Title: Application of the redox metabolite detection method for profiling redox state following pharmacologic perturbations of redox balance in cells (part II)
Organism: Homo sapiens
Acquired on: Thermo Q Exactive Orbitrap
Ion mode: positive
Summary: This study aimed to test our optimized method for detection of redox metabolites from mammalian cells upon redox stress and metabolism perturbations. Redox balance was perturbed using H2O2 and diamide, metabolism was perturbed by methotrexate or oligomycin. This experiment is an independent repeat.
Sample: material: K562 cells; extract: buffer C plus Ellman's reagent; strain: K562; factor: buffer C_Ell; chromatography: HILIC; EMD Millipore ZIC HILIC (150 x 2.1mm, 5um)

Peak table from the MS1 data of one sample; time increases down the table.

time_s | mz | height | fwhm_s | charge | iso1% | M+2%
479 | 244.129 | 8.4e5 | 15 | 1 | 13 | -
479 | 148.097 | 8.2e5 | 15 | - | - | -
479 | 149.027 | 5.5e5 | 11 | - | - | -
479 | 376.026 | 5.3e5 | 37 | - | - | -
479 | 314.084 | 4.8e5 | 15 | 1 | 17 | -
479 | 274.092 | 4.0e5 | 15 | 1 | 13 | -
479 | 154.044 | 2.4e5 | 195 | - | - | -
479 | 204.009 | 2.2e5 | 11 | - | - | -
479 | 130.086 | 1.9e5 | 13 | - | - | -
479 | 405.189 | 1.6e5 | 22 | - | - | -
479 | 210.017 | 1.0e5 | 11 | - | - | -
479 | 130.142 | 9.2e4 | 35 | - | - | -
479 | 184.181 | 8.0e4 | 32 | - | - | -
479 | 183.160 | 7.7e4 | 20 | - | - | -
479 | 215.223 | 7.6e4 | 20 | - | - | -
479 | 102.055 | 7.3e4 | 11 | - | - | -
479 | 372.065 | 7.1e4 | 20 | - | - | -
479 | 86.096 | 6.6e4 | 28 | - | - | -
479 | 360.362 | 6.0e4 | 17 | - | - | -
479 | 448.991 | 5.8e4 | 9 | - | - | -
479 | 128.070 | 5.7e4 | 15 | - | - | -
479 | 400.080 | 5.5e4 | 11 | - | - | -
479 | 330.058 | 5.2e4 | 11 | - | - | -
479 | 159.168 | 5.1e4 | 9 | - | - | -
479 | 220.118 | 4.9e4 | 20 | - | - | -
479 | 147.092 | 4.7e4 | 11 | - | - | -
481 | 181.008 | 1.2e5 | 13 | - | - | -
481 | 288.166 | 1.1e5 | 15 | - | - | -
481 | 236.998 | 8.1e4 | 22 | - | - | -
481 | 246.108 | 7.8e4 | 15 | - | - | -
481 | 471.292 | 7.4e4 | 13 | - | - | -
481 | 172.067 | 6.9e4 | 13 | - | - | -
481 | 186.160 | 6.6e4 | 39 | - | - | -
481 | 337.160 | 6.6e4 | 13 | - | - | -
481 | 257.153 | 6.4e4 | 20 | - | - | -
481 | 131.118 | 6.3e4 | 15 | - | - | -
481 | 128.953 | 6.2e4 | 9 | - | - | -
481 | 287.134 | 6.0e4 | 13 | - | - | -
481 | 154.134 | 5.8e4 | 9 | - | - | -
481 | 283.122 | 4.7e4 | 13 | - | - | -
481 | 364.136 | 4.5e4 | 11 | - | - | -
481 | 447.346 | 4.5e4 | 11 | - | - | -
483 | 236.149 | 1.8e5 | 20 | - | - | -
483 | 243.108 | 7.5e4 | 22 | - | - | -
485 | 224.113 | 1.8e5 | 20 | - | - | -
485 | 269.110 | 6.6e4 | 9 | - | - | -
485 | 195.101 | 6.4e4 | 17 | - | - | -
485 | 174.128 | 5.3e4 | 9 | - | - | -
488 | 247.078 | 1.0e6 | 15 | 1 | 9 | -
488 | 247.128 | 5.5e5 | 17 | 1 | 14 | -
488 | 209.003 | 2.8e5 | 11 | - | - | -
488 | 203.066 | 1.5e5 | 15 | - | - | -
488 | 377.030 | 1.3e5 | 20 | - | - | -
488 | 225.048 | 9.3e4 | 11 | - | - | -
488 | 185.056 | 5.5e4 | 9 | - | - | -
488 | 263.052 | 5.5e4 | 9 | - | - | -
490 | 530.997 | 2.7e5 | 9 | - | - | -
490 | 207.086 | 1.6e5 | 13 | - | - | -
490 | 231.145 | 1.4e5 | 17 | - | - | -
490 | 100.076 | 9.9e4 | 26 | - | - | -
490 | 242.123 | 8.6e4 | 11 | - | - | -
492 | 344.090 | 9.5e5 | 13 | 1 | 13 | -
492 | 204.086 | 3.2e5 | 15 | - | - | -
492 | 279.118 | 3.2e5 | 17 | - | - | -
492 | 361.207 | 3.2e5 | 13 | - | - | -
492 | 276.144 | 1.4e5 | 15 | - | - | -
492 | 117.066 | 1.3e5 | 13 | - | - | -
492 | 270.154 | 1.0e5 | 11 | - | - | -
492 | 213.015 | 1.0e5 | 9 | - | - | -
492 | 205.057 | 9.1e4 | 11 | - | - | -
492 | 291.021 | 8.8e4 | 9 | - | - | -
492 | 545.048 | 8.8e4 | 9 | - | - | -
492 | 375.223 | 8.4e4 | 11 | - | - | -
492 | 309.041 | 6.9e4 | 9 | - | - | -
492 | 283.139 | 6.8e4 | 11 | - | - | -
492 | 532.439 | 6.2e4 | 9 | - | - | -
492 | 634.743 | 6.0e4 | 9 | - | - | -
492 | 466.174 | 5.4e4 | 9 | - | - | -
492 | 209.153 | 4.8e4 | 13 | - | - | -
494 | 203.102 | 9.7e5 | 17 | 1 | 10 | -
494 | 269.039 | 8.7e5 | 11 | - | - | -
494 | 398.008 | 2.9e5 | 35 | - | - | -
494 | 319.023 | 2.8e5 | 6 | - | - | -
494 | 227.102 | 2.4e5 | 24 | - | - | -
494 | 395.132 | 2.1e5 | 15 | - | - | -
494 | 260.123 | 1.8e5 | 19 | - | - | -
494 | 245.112 | 1.8e5 | 28 | - | - | -
494 | 406.131 | 1.4e5 | 37 | - | - | -
494 | 221.042 | 1.2e5 | 22 | - | - | -
494 | 565.054 | 1.0e5 | 9 | - | - | -
494 | 212.084 | 8.5e4 | 17 | - | - | -
494 | 123.091 | 8.0e4 | 24 | - | - | -
494 | 444.244 | 7.2e4 | 13 | - | - | -
494 | 160.043 | 7.0e4 | 13 | - | - | -
494 | 212.087 | 6.7e4 | 11 | - | - | -
494 | 191.110 | 6.7e4 | 9 | - | - | -
494 | 98.984 | 6.5e4 | 17 | - | - | -
494 | 538.163 | 6.3e4 | 11 | - | - | -
494 | 175.043 | 6.0e4 | 20 | - | - | -
494 | 620.435 | 5.8e4 | 11 | - | - | -
494 | 155.106 | 5.5e4 | 15 | - | - | -
494 | 173.021 | 5.1e4 | 11 | - | - | -
496 | 259.092 | 5.8e5 | 13 | 1 | 14 | -
496 | 203.183 | 8.8e4 | 56 | - | - | -
496 | 246.001 | 7.9e4 | 15 | - | - | -
496 | 217.082 | 6.1e4 | 9 | - | - | -
496 | 523.053 | 6.0e4 | 9 | - | - | -
496 | 300.201 | 5.9e4 | 28 | - | - | -
496 | 198.123 | 5.3e4 | 17 | - | - | -
498 | 229.957 | 6.2e5 | 17 | - | - | -
498 | 318.985 | 6.1e5 | 15 | - | - | -
498 | 90.055 | 3.7e5 | 15 | - | - | -
498 | 641.011 | 3.2e5 | 13 | - | - | -
498 | 70.777 | 2.4e5 | 13 | - | - | -
498 | 70.776 | 1.8e5 | 13 | - | - | -
498 | 165.996 | 1.5e5 | 15 | - | - | -
498 | 254.069 | 1.4e5 | 13 | - | - | -
498 | 256.092 | 1.3e5 | 15 | - | - | -
498 | 318.974 | 1.3e5 | 9 | - | - | -
498 | 185.968 | 1.2e5 | 15 | - | - | -
498 | 183.964 | 1.1e5 | 15 | - | - | -
498 | 976.971 | 1.1e5 | 11 | - | - | -
498 | 531.052 | 1.0e5 | 9 | - | - | -
498 | 411.092 | 9.1e4 | 9 | - | - | -
498 | 345.187 | 8.4e4 | 13 | - | - | -
498 | 259.113 | 7.7e4 | 9 | - | - | -
498 | 166.107 | 7.0e4 | 30 | - | - | -
498 | 181.990 | 6.9e4 | 9 | - | - | -
498 | 102.055 | 5.8e4 | 11 | - | - | -
501 | 272.999 | 6.9e5 | 15 | - | - | -
501 | 211.947 | 3.7e5 | 15 | - | - | -
501 | 262.128 | 3.1e5 | 13 | - | - | -
501 | 120.011 | 2.9e5 | 15 | - | - | -
501 | 260.160 | 2.3e5 | 13 | - | - | -
501 | 344.993 | 2.2e5 | 19 | - | - | -
501 | 106.086 | 2.2e5 | 17 | - | - | -
501 | 147.076 | 1.7e5 | 28 | - | - | -
501 | 332.075 | 1.5e5 | 13 | - | - | -
501 | 428.123 | 1.3e5 | 15 | - | - | -
501 | 301.978 | 1.2e5 | 11 | - | - | -
501 | 158.096 | 9.4e4 | 43 | - | - | -
501 | 703.572 | 9.4e4 | 11 | - | - | -
501 | 79.750 | 9.3e4 | 13 | - | - | -
501 | 178.122 | 8.7e4 | 22 | - | - | -
501 | 159.149 | 7.8e4 | 28 | - | - | -
503 | 282.118 | 8.3e5 | 11 | 1 | 15 | -
503 | 241.129 | 4.6e5 | 21 | - | - | -
503 | 625.737 | 3.5e5 | 37 | 1 | 31 | -
503 | 552.075 | 3.5e5 | 19 | - | - | -
503 | 264.107 | 3.1e5 | 15 | - | - | -
503 | 510.047 | 1.6e5 | 9 | - | - | -
503 | 210.089 | 1.6e5 | 11 | - | - | -
503 | 235.092 | 1.5e5 | 13 | - | - | -
503 | 189.087 | 1.5e5 | 17 | - | - | -
503 | 762.590 | 1.4e5 | 11 | - | - | -
503 | 746.604 | 1.1e5 | 24 | - | - | -
503 | 101.107 | 1.1e5 | 35 | - | - | -
503 | 325.143 | 1.0e5 | 65 | - | - | -
503 | 526.043 | 9.8e4 | 15 | - | - | -
503 | 391.128 | 8.4e4 | 11 | - | - | -
503 | 343.004 | 7.5e4 | 9 | - | - | -
503 | 400.243 | 7.4e4 | 13 | - | - | -
503 | 169.133 | 6.6e4 | 11 | - | - | -
503 | 79.021 | 5.4e4 | 11 | - | - | -
503 | 447.347 | 4.9e4 | 9 | - | - | -
505 | 174.087 | 9.4e5 | 15 | - | - | -
505 | 339.263 | 8.4e5 | 71 | 1 | 22 | -
505 | 190.107 | 7.5e5 | 60 | - | - | -
505 | 284.196 | 7.2e5 | 37 | 1 | 16 | -
505 | 322.106 | 5.2e5 | 15 | - | - | -
505 | 702.947 | 4.0e5 | 22 | 1 | 29 | -
505 | 252.144 | 2.4e5 | 15 | - | - | -
505 | 474.255 | 2.2e5 | 13 | - | - | -
505 | 129.066 | 1.7e5 | 13 | - | - | -
505 | 521.013 | 1.6e5 | 19 | - | - | -
505 | 397.978 | 1.5e5 | 19 | - | - | -
505 | 696.938 | 1.2e5 | 15 | - | - | -
505 | 308.121 | 1.2e5 | 11 | - | - | -
505 | 421.334 | 1.1e5 | 67 | - | - | -
505 | 290.123 | 1.1e5 | 17 | - | - | -
505 | 358.233 | 9.7e4 | 19 | - | - | -
505 | 330.008 | 8.5e4 | 45 | - | - | -
507 | 146.081 | 8.2e5 | 15 | - | - | -
507 | 228.144 | 7.9e5 | 11 | - | - | -
507 | 383.399 | 2.7e5 | 19 | - | - | -
507 | 192.086 | 2.7e5 | 15 | - | - | -
507 | 256.138 | 2.4e5 | 9 | - | - | -
507 | 228.107 | 2.1e5 | 11 | - | - | -
507 | 236.112 | 2.0e5 | 13 | - | - | -
507 | 626.239 | 1.9e5 | 32 | 2 | 57 | -
507 | 878.483 | 1.5e5 | 9 | - | - | -
507 | 244.190 | 1.4e5 | 71 | - | - | -
507 | 244.118 | 1.3e5 | 15 | - | - | -
507 | 260.171 | 1.2e5 | 13 | - | - | -
507 | 165.055 | 1.0e5 | 9 | - | - | -
507 | 378.942 | 1.0e5 | 24 | - | - | -
507 | 382.001 | 9.1e4 | 15 | - | - | -
507 | 405.189 | 8.4e4 | 9 | - | - | -
509 | 238.092 | 8.2e5 | 13 | - | - | -
509 | 187.107 | 7.9e5 | 13 | - | - | -
